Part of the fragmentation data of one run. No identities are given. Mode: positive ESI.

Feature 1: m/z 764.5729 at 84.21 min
{184.0799, 222} {285.2018, 91} {378.4634, 140} {386.3425, 67} {387.4168, 147} {482.3107, 80}
{507.5056, 83} {521.5891, 75} {579.6782, 76} {605.7095, 180} {623.6025, 999} {705.5679, 361}
{746.8300, 118} {747.7227, 79}

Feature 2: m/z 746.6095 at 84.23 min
{184.0283, 999} {185.0550, 44} {386.3656, 26} {434.3551, 16} {465.2981, 15} {481.1860, 21}
{482.4625, 13} {605.6132, 826} {607.4509, 13} {623.8567, 13} {649.6394, 16} {703.5962, 280}
{704.5240, 65} {729.6306, 23}

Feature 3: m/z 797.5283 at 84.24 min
{120.9658, 116} {135.0841, 55} {176.9935, 60} {184.0732, 528} {185.0773, 53} {195.0030, 133}
{236.0291, 61} {276.1886, 36} {325.8793, 36} {339.2889, 556} {346.6877, 35} {441.2393, 200}
{459.2473, 999} {797.5319, 102}

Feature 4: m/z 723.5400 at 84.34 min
{249.2366, 40} {360.2969, 65} {364.6713, 122} {365.3452, 133} {386.4247, 39} {577.6276, 56}
{597.5386, 41} {599.5519, 999} {600.6279, 55} {619.6743, 38} {625.6218, 88} {664.6157, 134}
{705.7382, 90} {706.5521, 60}

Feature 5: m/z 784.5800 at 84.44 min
{184.0514, 678} {185.0018, 83} {475.2764, 57} {524.7034, 46} {539.5739, 38} {579.7557, 64}
{599.5742, 61} {601.6057, 183} {643.6669, 46} {724.6423, 145} {725.6207, 999} {726.7490, 68}
{766.7121, 50} {767.7767, 97}

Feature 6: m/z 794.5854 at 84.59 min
{184.0342, 676} {438.3120, 101} {459.2850, 210} {495.4991, 279} {521.4863, 310} {523.5727, 651}
{535.5658, 200} {549.5582, 290} {551.5560, 99} {653.6348, 999} {735.5131, 531} {776.5342, 107}
{777.5948, 299} {794.5903, 769}

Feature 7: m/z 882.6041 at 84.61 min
{283.0558, 179} {287.0070, 413} {556.5905, 140} {580.6050, 294} {581.5748, 239} {599.6312, 147}
{609.6067, 232} {621.5941, 374} {622.5829, 999} {625.8914, 146} {782.7587, 196} {797.6301, 339}
{823.8273, 193} {865.5995, 201}

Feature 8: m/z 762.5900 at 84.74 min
{184.0276, 999} {185.0416, 253} {186.1870, 128} {211.1982, 16} {337.3381, 13} {378.3530, 21}
{385.3918, 17} {577.6199, 212} {605.6201, 18} {621.6931, 70} {703.9484, 18} {719.7012, 38}
{744.8792, 24} {745.8527, 16}

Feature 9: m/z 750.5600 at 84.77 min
{184.1694, 49} {359.3032, 86} {361.3052, 156} {364.3086, 999} {365.3663, 116} {366.2576, 30}
{387.3253, 399} {390.2460, 866} {392.3596, 259} {608.5253, 30} {609.6235, 213} {626.6761, 62}
{707.6177, 44} {732.6719, 346}

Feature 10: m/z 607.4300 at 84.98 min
{247.2528, 41} {265.2338, 226} {266.2245, 129} {267.2933, 126} {268.2362, 54} {321.3730, 28}
{322.3116, 74} {495.3060, 133} {532.6754, 46} {551.3289, 999} {552.3375, 35} {571.5024, 29}
{589.5865, 54} {598.6907, 91}

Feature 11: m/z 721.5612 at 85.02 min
{184.0152, 999} {184.9820, 148} {465.3986, 47} {469.3067, 95} {579.5615, 47} {580.7985, 47}
{595.3878, 855} {597.4775, 492} {606.4556, 696} {623.7357, 102} {661.4510, 198} {677.9924, 53}
{703.8124, 154} {704.5628, 254}

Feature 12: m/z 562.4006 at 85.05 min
{219.2101, 107} {280.2630, 332} {377.8967, 102} {380.2508, 131} {388.2439, 109} {427.0469, 210}
{477.2003, 124} {502.5109, 215} {526.7272, 145} {527.7495, 173} {535.6293, 116} {544.5505, 574}
{545.4647, 265} {562.3989, 999}

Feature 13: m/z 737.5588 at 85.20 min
{184.0051, 74} {245.2473, 63} {263.2236, 999} {439.5283, 97} {455.2083, 73} {475.4708, 195}
{601.6360, 69} {613.6136, 154} {625.4501, 76} {639.5971, 104} {663.6057, 100} {719.5565, 294}
{720.5867, 185} {728.6979, 78}

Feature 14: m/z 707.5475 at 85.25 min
{184.0112, 999} {185.0045, 272} {441.2273, 32} {455.2516, 36} {497.5278, 33} {561.5961, 88}
{580.5331, 35} {581.4290, 143} {587.5416, 38} {591.9468, 29} {592.5988, 73} {689.4316, 122}
{690.0419, 60} {690.6705, 46}

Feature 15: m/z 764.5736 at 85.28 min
{184.1426, 256} {186.0388, 139} {378.3343, 360} {379.1816, 73} {387.3583, 201} {482.3261, 89}
{493.5610, 140} {547.5507, 149} {579.6755, 84} {623.5999, 999} {641.1699, 110} {705.5752, 344}
{721.7007, 99} {747.0731, 199}

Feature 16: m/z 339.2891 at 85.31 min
{81.1062, 119} {111.1012, 208} {121.1192, 175} {129.1012, 115} {135.1640, 186} {137.1660, 182}
{163.2109, 130} {198.0782, 111} {265.3063, 969} {268.2574, 110} {303.2876, 637} {304.3729, 696}
{311.3540, 114} {321.3589, 999}

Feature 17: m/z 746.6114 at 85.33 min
{184.0395, 999} {185.1269, 21} {463.2090, 18} {482.3598, 21} {563.7502, 19} {605.6186, 812}
{606.5267, 26} {622.6108, 18} {648.6801, 18} {649.5599, 16} {703.5461, 409} {704.6711, 62}
{728.6426, 74} {729.5111, 38}

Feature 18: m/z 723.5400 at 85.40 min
{249.3064, 77} {360.1956, 79} {364.2930, 85} {365.3802, 51} {577.6794, 62} {597.4341, 71}
{599.6316, 999} {608.6314, 33} {625.7034, 89} {663.5807, 56} {664.5059, 119} {681.6019, 39}
{705.6931, 98} {706.5446, 41}

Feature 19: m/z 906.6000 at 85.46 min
{509.5417, 170} {577.5337, 146} {579.6360, 125} {605.6321, 825} {607.6972, 367} {624.7012, 639}
{633.5986, 366} {645.7912, 122} {646.6458, 256} {770.8523, 448} {795.9048, 203} {819.7587, 156}
{821.6472, 999} {889.9816, 273}

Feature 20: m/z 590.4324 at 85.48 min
{181.1540, 32} {236.2875, 29} {291.3485, 33} {328.3405, 24} {351.2532, 21} {352.2655, 24}
{462.4312, 19} {513.3373, 19} {529.6733, 24} {530.5040, 30} {544.5343, 24} {546.7839, 34}
{562.4403, 23} {573.3612, 999}

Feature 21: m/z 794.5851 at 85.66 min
{184.0712, 448} {457.3404, 175} {459.4093, 110} {521.5067, 274} {523.5856, 572} {535.4776, 119}
{537.5786, 103} {549.6102, 242} {551.5991, 137} {653.6124, 999} {735.6898, 476} {736.6325, 96}
{776.6818, 146} {777.7263, 245}

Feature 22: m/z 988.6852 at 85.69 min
{417.6783, 130} {468.3351, 160} {578.7661, 265} {596.1292, 126} {603.6111, 345} {625.4813, 129}
{629.6802, 232} {655.5931, 246} {689.8096, 275} {704.4520, 410} {717.9156, 212} {903.6892, 999}
{906.8215, 185} {971.1948, 358}

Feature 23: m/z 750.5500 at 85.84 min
{359.3574, 114} {361.2687, 164} {364.2678, 999} {365.3345, 54} {366.3877, 52} {386.2311, 26}
{387.3857, 425} {390.3602, 534} {392.3859, 263} {487.9554, 34} {609.6365, 106} {626.5140, 26}
{707.6116, 101} {732.5856, 318}

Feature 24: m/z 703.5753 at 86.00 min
{184.0280, 999} {184.9439, 27} {339.2915, 61} {340.3289, 39} {364.2527, 104} {365.2678, 100}
{382.7789, 18} {463.3666, 15} {546.8327, 15} {577.3462, 12} {605.5717, 49} {685.7130, 200}
{686.7360, 17} {703.5814, 73}

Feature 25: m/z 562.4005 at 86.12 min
{219.2300, 227} {238.2528, 150} {256.7747, 112} {279.3251, 112} {312.2980, 138} {340.3363, 96}
{360.4357, 159} {423.3401, 131} {457.4982, 134} {475.5002, 148} {502.6098, 125} {544.6078, 999}
{545.5364, 319} {554.3269, 235}

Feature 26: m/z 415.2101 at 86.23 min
{91.1276, 29} {117.1028, 17} {119.0480, 999} {127.1005, 66} {133.0584, 44} {217.0952, 26}
{221.2150, 24} {247.1339, 24} {259.1681, 26} {277.0112, 91} {279.1802, 26} {295.1378, 249}
{330.2251, 32} {397.2867, 108}

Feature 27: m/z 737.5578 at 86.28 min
{241.2498, 64} {263.2350, 999} {303.3788, 78} {475.2908, 84} {591.6952, 82} {602.2565, 69}
{613.6117, 74} {639.6394, 58} {663.3817, 113} {664.4794, 122} {678.8358, 60} {694.7111, 55}
{719.7670, 210} {720.6361, 88}

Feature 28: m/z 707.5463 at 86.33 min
{184.0223, 999} {185.1516, 227} {186.0967, 49} {437.5055, 34} {553.7668, 42} {561.7261, 64}
{571.8834, 34} {581.5811, 75} {583.5801, 76} {592.5932, 58} {612.3956, 51} {685.5662, 36}
{689.5912, 111} {695.9242, 45}

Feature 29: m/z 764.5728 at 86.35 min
{184.0713, 271} {378.4014, 97} {386.3918, 63} {493.5694, 176} {505.5551, 63} {521.6837, 147}
{579.6605, 133} {611.2702, 77} {623.6383, 999} {705.5847, 113} {721.5034, 117} {746.4686, 133}
{747.3181, 171} {748.2328, 112}

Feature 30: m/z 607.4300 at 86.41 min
{137.1211, 49} {265.2797, 163} {266.3052, 208} {267.1797, 156} {269.8202, 49} {321.2365, 55}
{322.3814, 45} {325.3265, 35} {326.3432, 34} {495.3739, 96} {532.8210, 93} {551.3734, 999}
{589.6646, 86} {590.4563, 45}

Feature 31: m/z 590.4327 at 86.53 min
{182.2336, 20} {245.2655, 24} {248.2650, 19} {265.1803, 32} {278.2558, 21} {291.3232, 28}
{308.3120, 19} {447.3157, 21} {475.2943, 22} {529.9147, 42} {531.2592, 59} {555.4771, 57}
{572.5023, 114} {573.5319, 999}

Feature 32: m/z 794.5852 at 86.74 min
{184.0443, 574} {457.3116, 138} {459.3457, 123} {495.4888, 161} {521.5551, 252} {523.5944, 593}
{535.5751, 214} {537.5460, 154} {549.6240, 325} {653.5856, 999} {735.6038, 491} {736.6332, 146}
{776.7716, 207} {777.8568, 190}

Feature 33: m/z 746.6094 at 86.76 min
{184.0178, 999} {386.3050, 23} {463.2996, 18} {490.4821, 26} {603.6527, 33} {605.6016, 888}
{623.6501, 18} {648.7480, 12} {687.6020, 12} {703.5352, 173} {704.5090, 52} {728.7405, 60}
{729.5980, 26} {731.0992, 13}

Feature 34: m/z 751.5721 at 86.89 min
{277.2971, 380} {361.2442, 384} {364.3029, 999} {365.4072, 836} {387.3675, 470} {388.3569, 735}
{390.3044, 571} {391.2837, 717} {392.4108, 208} {393.2993, 376} {610.6727, 256} {627.6594, 737}
{728.7988, 173} {733.7080, 560}

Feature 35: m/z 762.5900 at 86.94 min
{184.0110, 999} {185.0949, 274} {186.0882, 130} {378.3768, 34} {519.7829, 18} {563.8658, 25}
{577.6320, 216} {621.6807, 68} {626.5588, 28} {627.5930, 23} {677.2762, 18} {703.0352, 18}
{719.5987, 36} {744.2709, 23}

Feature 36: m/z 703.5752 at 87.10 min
{184.0394, 999} {185.0725, 15} {339.3258, 14} {340.3521, 17} {364.2770, 124} {365.1926, 69}
{463.2377, 18} {543.1402, 13} {569.2076, 16} {605.5419, 26} {659.1556, 11} {685.6788, 123}
{686.7253, 22} {695.7338, 12}

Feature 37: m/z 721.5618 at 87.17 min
{184.1205, 999} {185.1129, 134} {465.4254, 79} {469.1789, 91} {580.5698, 277} {595.4261, 902}
{597.6493, 557} {605.4968, 84} {606.5625, 739} {637.1332, 105} {661.3331, 192} {703.3008, 131}
{704.4277, 562} {705.2607, 98}

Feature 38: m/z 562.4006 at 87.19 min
{262.2158, 479} {263.2607, 437} {280.2616, 588} {368.3415, 398} {380.3099, 331} {421.3098, 432}
{427.1167, 327} {475.3777, 728} {485.1570, 534} {502.3798, 351} {520.4705, 419} {544.4042, 999}
{545.5515, 505} {553.3912, 444}

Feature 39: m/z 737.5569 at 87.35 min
{183.9804, 178} {263.2139, 999} {301.2300, 115} {339.2502, 87} {401.4938, 150} {475.2402, 123}
{601.6406, 130} {613.7336, 232} {663.5471, 110} {677.5141, 90} {678.4172, 145} {701.8316, 152}
{719.7737, 324} {720.4355, 105}

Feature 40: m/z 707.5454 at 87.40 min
{184.0078, 999} {184.9803, 211} {185.9716, 43} {267.2536, 28} {279.9861, 24} {561.5547, 28}
{579.5229, 24} {581.3654, 46} {583.5499, 97} {592.3593, 121} {598.1177, 27} {601.4986, 23}
{671.7979, 30} {689.6044, 111}

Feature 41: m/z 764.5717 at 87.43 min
{184.0608, 190} {185.1028, 70} {283.3102, 102} {378.2931, 141} {493.4711, 408} {521.6298, 101}
{579.7675, 213} {623.5049, 999} {666.7703, 68} {683.1050, 72} {705.5731, 127} {729.0543, 72}
{747.1393, 408} {764.5783, 411}

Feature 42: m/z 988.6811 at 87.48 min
{563.5657, 132} {575.3058, 124} {603.7018, 141} {627.6823, 124} {638.4714, 126} {654.5261, 151}
{689.7648, 686} {732.5535, 151} {843.7604, 182} {891.4224, 262} {903.6255, 999} {953.3329, 152}
{960.4523, 322} {971.6587, 190}

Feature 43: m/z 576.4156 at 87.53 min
{254.2275, 141} {263.9401, 212} {265.2254, 519} {298.2477, 156} {306.2462, 212} {322.3664, 150}
{339.3823, 188} {475.3501, 190} {499.2660, 193} {516.4729, 326} {520.3813, 234} {541.6970, 190}
{558.4529, 308} {559.4160, 999}

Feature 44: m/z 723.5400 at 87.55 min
{249.2747, 116} {364.3151, 111} {577.5966, 124} {597.4926, 83} {599.5632, 999} {600.1655, 86}
{625.6259, 59} {663.4916, 61} {664.5252, 158} {680.4855, 56} {681.5823, 69} {705.9462, 156}
{706.6727, 104} {714.7797, 46}

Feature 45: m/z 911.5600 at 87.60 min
{265.0557, 10} {282.9758, 297} {284.0199, 12} {285.1324, 15} {627.5707, 29} {629.5601, 187}
{649.6806, 66} {650.6028, 126} {651.5603, 999} {669.6107, 46} {893.7512, 22}

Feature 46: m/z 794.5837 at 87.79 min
{184.0374, 840} {457.3543, 236} {459.3614, 249} {509.6857, 138} {521.5421, 306} {523.5577, 876}
{535.5847, 222} {549.6498, 258} {551.6416, 166} {653.6846, 999} {735.5819, 705} {736.5891, 160}
{777.7330, 156} {794.5855, 603}

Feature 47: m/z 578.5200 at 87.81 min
{149.1942, 132} {152.2011, 98} {239.2523, 381} {240.2477, 303} {247.2512, 222} {265.3219, 607}
{266.2959, 999} {321.3271, 267} {322.2895, 157} {453.2985, 123} {504.6115, 124} {560.5770, 204}
{561.6246, 299} {570.4048, 189}

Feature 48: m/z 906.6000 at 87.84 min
{287.0186, 172} {577.7032, 100} {605.6090, 407} {606.8322, 137} {607.6986, 398} {646.5818, 205}
{675.7501, 87} {770.6469, 78} {819.6017, 126} {821.6693, 999} {847.6484, 202} {871.9236, 79}
{888.6470, 174} {889.9148, 239}

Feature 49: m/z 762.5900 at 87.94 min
{183.9965, 999} {185.0733, 205} {186.0906, 46} {491.2882, 13} {508.0523, 11} {523.2060, 18}
{524.6259, 14} {577.5426, 195} {621.4575, 48} {670.4846, 13} {719.5962, 16} {720.6484, 17}
{744.6413, 40} {745.5621, 19}

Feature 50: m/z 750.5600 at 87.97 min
{184.0879, 62} {359.3540, 66} {361.2954, 172} {364.2548, 999} {365.2159, 84} {387.3423, 423}
{390.3361, 729} {392.3837, 218} {412.3892, 52} {609.6960, 165} {626.6200, 92} {707.5071, 82}
{732.7210, 468} {750.5615, 109}

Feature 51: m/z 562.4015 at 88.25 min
{237.2660, 159} {257.2555, 112} {279.2901, 96} {326.9947, 123} {335.3393, 104} {485.4151, 113}
{503.2501, 103} {509.3288, 170} {517.3412, 180} {534.9052, 95} {542.7449, 101} {544.4739, 999}
{545.4744, 372} {554.0735, 327}

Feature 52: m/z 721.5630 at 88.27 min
{184.0309, 891} {185.0205, 165} {461.3805, 70} {469.2922, 70} {580.5809, 241} {595.4731, 999}
{596.5720, 90} {597.6169, 273} {605.7609, 152} {606.4856, 554} {661.5574, 309} {679.6365, 58}
{703.7281, 401} {704.6077, 513}

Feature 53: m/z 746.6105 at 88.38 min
{184.0117, 999} {184.9497, 28} {383.3466, 20} {386.4276, 26} {387.2325, 16} {463.2848, 15}
{481.2761, 18} {605.5869, 974} {606.5886, 31} {622.5723, 14} {623.7869, 25} {703.5038, 282}
{704.5716, 50} {729.5444, 28}

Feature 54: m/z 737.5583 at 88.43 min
{210.9966, 99} {245.1412, 168} {263.2787, 999} {285.1982, 100} {475.2563, 304} {520.5049, 93}
{597.1168, 110} {601.5931, 246} {607.3616, 113} {625.6356, 126} {663.5732, 388} {681.8051, 212}
{719.8281, 166} {737.5519, 622}

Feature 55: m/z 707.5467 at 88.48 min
{183.9969, 999} {184.9449, 225} {443.4064, 47} {455.3560, 50} {463.2625, 51} {561.6290, 100}
{580.3155, 35} {581.4335, 78} {592.4088, 211} {609.7134, 30} {633.4869, 48} {647.4110, 78}
{672.5936, 50} {689.6199, 106}

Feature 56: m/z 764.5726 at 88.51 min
{184.1301, 410} {186.0635, 98} {378.3376, 97} {463.2502, 93} {465.3524, 89} {493.5527, 102}
{521.6835, 103} {579.6281, 276} {623.6140, 999} {705.5792, 283} {721.6611, 128} {722.5081, 179}
{746.1873, 144} {747.2548, 237}

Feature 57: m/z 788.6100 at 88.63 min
{184.0027, 999} {185.0714, 54} {404.4023, 12} {421.3081, 13} {506.4279, 12} {522.3801, 17}
{603.5690, 383} {647.6214, 44} {729.6140, 88} {730.6310, 14} {745.6495, 68} {758.4305, 15}
{770.6335, 23} {771.6862, 55}

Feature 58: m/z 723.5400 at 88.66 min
{249.2978, 71} {360.3132, 37} {364.3828, 152} {365.2681, 45} {425.3622, 30} {470.4394, 27}
{577.6688, 47} {597.4719, 39} {598.7208, 35} {599.6074, 999} {625.6401, 166} {663.4611, 65}
{664.5748, 146} {706.6877, 122}

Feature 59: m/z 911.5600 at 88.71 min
{282.9236, 260} {287.8593, 17} {509.3248, 34} {623.3332, 17} {627.4862, 22} {629.5351, 156}
{635.4900, 16} {649.5782, 111} {650.5959, 74} {651.5468, 999} {653.1687, 14} {669.6025, 48}
{826.5452, 15} {893.8699, 26}

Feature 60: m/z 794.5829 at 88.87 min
{184.0305, 586} {437.2626, 125} {457.3362, 154} {459.2808, 152} {465.2429, 114} {495.6042, 173}
{521.5926, 285} {523.4918, 645} {535.5788, 165} {537.7145, 117} {549.6906, 259} {653.6669, 999}
{735.6794, 650} {777.7175, 143}

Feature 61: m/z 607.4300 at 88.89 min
{152.1670, 36} {266.2044, 165} {268.2518, 86} {321.3698, 46} {322.3599, 33} {323.2955, 37}
{342.3275, 42} {495.4214, 143} {532.5915, 50} {551.3268, 999} {588.7416, 55} {589.7128, 76}
{590.5493, 61} {598.7372, 108}

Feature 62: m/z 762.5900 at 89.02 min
{184.0156, 999} {184.9589, 226} {185.9748, 65} {378.3371, 45} {519.5042, 21} {577.6279, 250}
{609.9398, 24} {621.7381, 94} {626.2258, 27} {702.8818, 38} {703.5479, 20} {726.7446, 21}
{728.7213, 25} {744.7232, 53}

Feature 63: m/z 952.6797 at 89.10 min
{313.3294, 70} {326.1209, 80} {382.4561, 76} {606.7277, 89} {618.6351, 89} {633.8180, 60}
{808.6558, 59} {817.3105, 119} {867.7360, 999} {868.9547, 63} {870.7207, 61} {893.9396, 57}
{917.8904, 56} {934.7043, 147}

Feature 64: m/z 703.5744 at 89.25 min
{184.0298, 999} {184.9733, 21} {317.7274, 18} {340.4146, 12} {364.3290, 105} {365.2846, 40}
{384.2234, 12} {385.6913, 31} {605.5504, 40} {644.4166, 13} {669.8390, 12} {672.4523, 12}
{685.6218, 135} {686.5345, 25}

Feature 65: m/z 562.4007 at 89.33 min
{256.2178, 201} {279.2664, 276} {287.3567, 220} {425.8410, 223} {475.4546, 510} {491.3588, 195}
{497.6859, 190} {502.0836, 346} {503.2853, 317} {541.7896, 220} {544.7538, 999} {545.4084, 862}
{546.1998, 347} {553.9128, 577}

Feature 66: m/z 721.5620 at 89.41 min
{184.0272, 689} {185.0003, 242} {469.2865, 126} {483.5034, 101} {533.5994, 88} {580.5872, 83}
{592.6438, 84} {595.3578, 999} {597.5825, 306} {601.3644, 86} {606.4359, 940} {661.4993, 418}
{698.5146, 74} {704.4872, 215}

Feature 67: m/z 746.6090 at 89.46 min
{183.9962, 999} {463.1975, 27} {482.4171, 27} {504.3596, 18} {605.6116, 671} {606.6254, 18}
{622.5153, 22} {623.6427, 22} {648.5673, 25} {703.5733, 259} {704.4549, 73} {728.6281, 47}
{729.7571, 53} {746.6110, 86}

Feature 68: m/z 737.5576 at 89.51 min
{185.0996, 222} {263.2498, 999} {475.3411, 129} {583.5673, 161} {597.7541, 155} {601.5963, 225}
{606.1929, 155} {613.6870, 197} {625.6313, 222} {663.4359, 471} {678.6815, 132} {694.1270, 216}
{719.8313, 263} {720.7228, 143}

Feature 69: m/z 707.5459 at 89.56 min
{184.0515, 999} {185.0577, 128} {350.9118, 38} {355.3605, 36} {504.2018, 53} {524.6155, 48}
{583.6192, 73} {592.4741, 77} {627.6316, 43} {643.4882, 44} {646.6492, 35} {671.4630, 35}
{684.2553, 60} {689.5816, 194}

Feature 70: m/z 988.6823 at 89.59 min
{593.6316, 177} {603.4886, 159} {653.5870, 231} {689.7813, 346} {690.7747, 363} {718.0168, 206}
{734.5463, 314} {770.7150, 204} {806.6926, 199} {843.6362, 198} {857.5479, 999} {903.6963, 536}
{930.3829, 209} {971.3316, 347}

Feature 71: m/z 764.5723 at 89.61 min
{184.1268, 145} {378.3632, 256} {387.3842, 114} {465.6925, 100} {491.4839, 94} {493.6022, 389}
{579.5979, 213} {623.6078, 999} {663.6063, 127} {669.2177, 81} {705.6533, 334} {721.5487, 118}
{746.5442, 189} {747.6891, 110}

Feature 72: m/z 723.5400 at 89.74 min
{359.2569, 52} {360.1974, 65} {364.3041, 93} {365.3519, 59} {597.5388, 60} {599.6184, 999}
{603.6063, 60} {625.5376, 119} {663.6216, 58} {664.5299, 199} {679.4565, 54} {705.7017, 71}
{706.5980, 339} {715.0436, 87}

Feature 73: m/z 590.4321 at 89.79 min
{209.2105, 38} {261.1450, 41} {295.7034, 36} {320.2960, 58} {335.1847, 35} {441.4843, 38}
{459.2962, 52} {548.4492, 50} {554.6220, 58} {560.2314, 43} {571.6671, 46} {572.5172, 95}
{573.4491, 999} {584.4316, 40}

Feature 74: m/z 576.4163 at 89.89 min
{207.0502, 492} {237.2406, 240} {239.2669, 229} {246.2442, 322} {263.2440, 228} {264.2474, 443}
{446.0922, 376} {480.4037, 305} {492.4373, 264} {516.2379, 295} {540.3190, 309} {555.0004, 667}
{558.6863, 999} {559.6771, 454}

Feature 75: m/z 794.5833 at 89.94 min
{184.0590, 769} {437.4333, 144} {457.2650, 216} {459.3317, 209} {495.3930, 150} {521.5795, 426}
{523.5226, 788} {537.5418, 143} {549.6172, 384} {551.5560, 139} {653.6159, 999} {735.6579, 593}
{776.6530, 155} {777.6733, 168}

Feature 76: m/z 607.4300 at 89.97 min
{247.1829, 62} {265.2747, 165} {266.2490, 232} {267.2529, 270} {268.3310, 97} {322.3443, 40}
{323.3259, 48} {342.3268, 39} {471.3470, 39} {495.4006, 106} {532.6061, 126} {551.3361, 999}
{589.3614, 116} {598.7800, 68}

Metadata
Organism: Homo sapiens
Instrument: LTQ Orbitrap Velos
Preparation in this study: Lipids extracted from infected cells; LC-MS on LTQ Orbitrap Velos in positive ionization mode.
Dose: MOI 5
Time: 0 h post-infection
Strain: 2B4
Treatment: icSARS-CoV delta ORF6 mutant infection
Material: cells
Method: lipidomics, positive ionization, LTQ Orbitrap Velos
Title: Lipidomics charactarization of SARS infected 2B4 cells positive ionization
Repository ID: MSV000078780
